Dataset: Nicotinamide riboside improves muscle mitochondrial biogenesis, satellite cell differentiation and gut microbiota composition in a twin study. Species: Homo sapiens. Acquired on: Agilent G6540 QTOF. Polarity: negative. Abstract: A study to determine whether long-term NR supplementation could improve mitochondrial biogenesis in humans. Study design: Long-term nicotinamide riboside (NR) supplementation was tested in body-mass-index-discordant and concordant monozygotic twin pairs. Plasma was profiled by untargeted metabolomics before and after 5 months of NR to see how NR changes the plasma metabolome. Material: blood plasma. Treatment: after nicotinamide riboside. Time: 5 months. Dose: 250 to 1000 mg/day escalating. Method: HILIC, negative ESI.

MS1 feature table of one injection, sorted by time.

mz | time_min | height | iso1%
857.013 | 1.48 | 8.1e2 | -
628.999 | 1.49 | 1.2e3 | -
446.998 | 1.49 | 1.2e3 | -
474.992 | 1.49 | 1.1e3 | -
510.998 | 1.49 | 1.0e3 | -
342.990 | 1.49 | 1.0e3 | -
404.999 | 1.49 | 1.0e3 | -
589.000 | 1.49 | 9.3e2 | -
745.002 | 1.49 | 8.2e2 | -
525.001 | 1.50 | 1.0e3 | -
611.001 | 1.50 | 1.0e3 | -
318.991 | 1.50 | 1.0e3 | -
460.992 | 1.50 | 9.0e2 | -
801.007 | 1.50 | 8.5e2 | -
809.014 | 1.50 | 8.4e2 | -
845.000 | 1.50 | 8.2e2 | -
623.004 | 1.50 | 8.0e2 | -
579.005 | 1.51 | 1.2e3 | -
568.999 | 1.51 | 1.2e3 | -
430.993 | 1.51 | 1.1e3 | -
222.764 | 1.51 | 9.7e2 | -
755.006 | 1.51 | 9.0e2 | -
449.006 | 1.51 | 8.8e2 | -
80.917 | 1.51 | 8.8e2 | -
78.919 | 1.51 | 8.7e2 | -
652.995 | 1.51 | 8.6e2 | -
995.016 | 1.51 | 8.4e2 | -
784.998 | 1.51 | 8.1e2 | -
675.001 | 1.52 | 1.3e3 | -
444.993 | 1.52 | 1.2e3 | -
382.996 | 1.52 | 1.2e3 | -
432.995 | 1.52 | 1.2e3 | -
182.824 | 1.52 | 1.1e3 | -
480.991 | 1.52 | 1.1e3 | -
531.001 | 1.52 | 1.1e3 | -
602.998 | 1.52 | 1.0e3 | -
727.005 | 1.52 | 8.9e2 | -
779.007 | 1.52 | 8.9e2 | -
549.001 | 1.53 | 1.2e3 | -
618.999 | 1.53 | 1.0e3 | -
392.991 | 1.53 | 9.8e2 | -
398.998 | 1.53 | 9.8e2 | -
813.001 | 1.53 | 9.2e2 | -
780.996 | 1.53 | 8.4e2 | -
450.991 | 1.54 | 1.3e3 | -
244.986 | 1.54 | 1.2e3 | -
640.998 | 1.54 | 9.7e2 | -
386.996 | 1.54 | 9.4e2 | -
663.006 | 1.54 | 8.3e2 | -
685.007 | 1.54 | 8.2e2 | -
711.003 | 1.55 | 9.0e2 | -
499.000 | 1.55 | 8.9e2 | -
406.991 | 1.56 | 1.1e3 | -
715.005 | 1.56 | 9.4e2 | -
827.017 | 1.56 | 8.5e2 | -
769.009 | 1.56 | 8.2e2 | -
330.991 | 1.56 | 8.1e2 | -
452.997 | 1.57 | 1.2e3 | -
426.993 | 1.57 | 1.0e3 | -
580.995 | 1.57 | 9.4e2 | -
637.002 | 1.57 | 9.3e2 | -
590.995 | 1.57 | 9.3e2 | -
737.003 | 1.57 | 8.6e2 | -
346.997 | 1.57 | 8.5e2 | -
354.990 | 1.57 | 7.9e2 | -
550.994 | 1.58 | 9.6e2 | -
545.001 | 1.59 | 1.2e3 | -
488.992 | 1.59 | 1.1e3 | -
613.000 | 1.60 | 1.0e3 | -
450.998 | 1.61 | 1.1e3 | -
420.992 | 1.61 | 1.0e3 | -
302.990 | 1.62 | 1.2e3 | -
515.007 | 1.62 | 1.1e3 | -
368.991 | 1.62 | 1.1e3 | -
692.998 | 1.62 | 9.9e2 | -
789.007 | 1.63 | 1.0e3 | -
704.998 | 1.63 | 9.4e2 | -
462.987 | 1.63 | 9.0e2 | -
588.998 | 1.63 | 8.4e2 | -
552.996 | 1.64 | 1.1e3 | -
366.996 | 1.64 | 9.9e2 | -
598.997 | 1.64 | 9.8e2 | -
671.003 | 1.64 | 9.1e2 | -
637.009 | 1.64 | 8.9e2 | -
537.003 | 1.65 | 1.2e3 | -
364.988 | 1.65 | 1.0e3 | -
312.989 | 1.65 | 9.4e2 | -
492.998 | 1.65 | 9.0e2 | -
799.003 | 1.65 | 8.7e2 | -
697.007 | 1.65 | 8.6e2 | -
484.996 | 1.66 | 1.0e3 | -
578.999 | 1.66 | 1.0e3 | -
394.987 | 1.66 | 9.0e2 | -
402.998 | 1.66 | 9.0e2 | -
875.010 | 1.66 | 8.8e2 | -
250.994 | 1.66 | 8.7e2 | -
719.009 | 1.66 | 8.3e2 | -
458.992 | 1.67 | 1.2e3 | -
292.990 | 1.67 | 1.2e3 | -
675.010 | 1.67 | 9.6e2 | -
658.999 | 1.67 | 9.4e2 | -
562.993 | 1.67 | 9.2e2 | -
262.993 | 1.68 | 1.1e3 | -
348.995 | 1.68 | 1.0e3 | -
648.999 | 1.68 | 9.2e2 | -
516.997 | 1.69 | 1.1e3 | -
687.002 | 1.69 | 1.1e3 | -
678.999 | 1.69 | 9.6e2 | -
614.996 | 1.69 | 9.3e2 | -
378.997 | 1.70 | 1.0e3 | -
291.005 | 1.70 | 8.7e2 | -
568.994 | 1.70 | 8.7e2 | -
605.003 | 1.70 | 8.6e2 | -
539.000 | 1.71 | 1.1e3 | -
444.992 | 1.71 | 1.0e3 | -
344.992 | 1.71 | 1.0e3 | -
288.993 | 1.71 | 9.0e2 | -
372.993 | 1.71 | 8.5e2 | -
450.989 | 1.72 | 1.2e3 | -
434.996 | 1.72 | 1.1e3 | -
423.005 | 1.72 | 1.1e3 | -
748.999 | 1.72 | 9.9e2 | -
433.000 | 1.72 | 9.6e2 | -
574.994 | 1.73 | 1.1e3 | -
426.993 | 1.73 | 9.8e2 | -
330.994 | 1.73 | 9.4e2 | -
618.996 | 1.73 | 9.1e2 | -
448.996 | 1.73 | 9.1e2 | -
505.001 | 1.73 | 8.4e2 | -
334.996 | 1.74 | 1.2e3 | -
346.993 | 1.74 | 1.1e3 | -
563.001 | 1.74 | 9.2e2 | -
709.000 | 1.74 | 9.0e2 | -
464.997 | 1.75 | 1.0e3 | -
422.999 | 1.75 | 9.4e2 | -
392.992 | 1.75 | 9.0e2 | -
849.009 | 1.75 | 8.3e2 | -
680.998 | 1.75 | 8.3e2 | -
488.997 | 1.76 | 1.1e3 | -
755.002 | 1.76 | 1.1e3 | -
557.001 | 1.76 | 1.0e3 | -
526.995 | 1.76 | 9.0e2 | -
650.998 | 1.76 | 8.8e2 | -
803.004 | 1.76 | 8.1e2 | -
575.005 | 1.76 | 8.1e2 | -
424.990 | 1.77 | 8.9e2 | -
634.999 | 1.77 | 8.5e2 | -
675.001 | 1.77 | 8.0e2 | -
354.996 | 1.78 | 1.2e3 | -
468.994 | 1.78 | 1.1e3 | -
414.997 | 1.78 | 1.0e3 | -
538.998 | 1.78 | 9.2e2 | -
636.997 | 1.78 | 8.7e2 | -
417.000 | 1.79 | 1.3e3 | -
494.996 | 1.79 | 1.0e3 | -
741.002 | 1.79 | 9.4e2 | -
344.991 | 1.79 | 9.3e2 | -
515.002 | 1.79 | 9.3e2 | -
497.001 | 1.79 | 8.9e2 | -
777.004 | 1.79 | 8.8e2 | -
639.000 | 1.79 | 8.4e2 | -
689.008 | 1.79 | 8.3e2 | -
719.011 | 1.79 | 8.2e2 | -
523.000 | 1.80 | 1.2e3 | -
566.996 | 1.80 | 1.1e3 | -
384.991 | 1.80 | 1.0e3 | -
462.996 | 1.80 | 9.2e2 | -
554.995 | 1.80 | 8.6e2 | -
436.993 | 1.81 | 1.1e3 | -
682.997 | 1.81 | 8.6e2 | -
717.004 | 1.81 | 8.4e2 | -
785.004 | 1.81 | 8.3e2 | -
314.991 | 1.82 | 1.3e3 | -
500.995 | 1.82 | 1.1e3 | -
516.993 | 1.82 | 1.0e3 | -
394.993 | 1.82 | 1.0e3 | -
322.991 | 1.82 | 9.7e2 | -
577.000 | 1.82 | 9.7e2 | -
450.992 | 1.82 | 9.3e2 | -
659.002 | 1.82 | 8.9e2 | 48
530.998 | 1.82 | 8.5e2 | -
909.006 | 1.82 | 8.1e2 | -
763.000 | 1.82 | 8.0e2 | -
518.997 | 1.83 | 1.1e3 | -
550.997 | 1.83 | 1.1e3 | -
456.997 | 1.83 | 9.9e2 | -
668.998 | 1.83 | 9.4e2 | -
590.990 | 1.83 | 9.3e2 | -
632.999 | 1.83 | 9.1e2 | -
609.000 | 1.83 | 8.0e2 | -
584.999 | 1.84 | 1.0e3 | -
569.006 | 1.84 | 9.5e2 | -
759.007 | 1.84 | 9.3e2 | -
594.995 | 1.84 | 8.0e2 | -
548.999 | 1.85 | 1.1e3 | -
342.989 | 1.85 | 1.0e3 | -
629.000 | 1.85 | 9.6e2 | -
647.005 | 1.85 | 9.6e2 | -
460.998 | 1.85 | 9.5e2 | -
392.991 | 1.85 | 9.4e2 | -
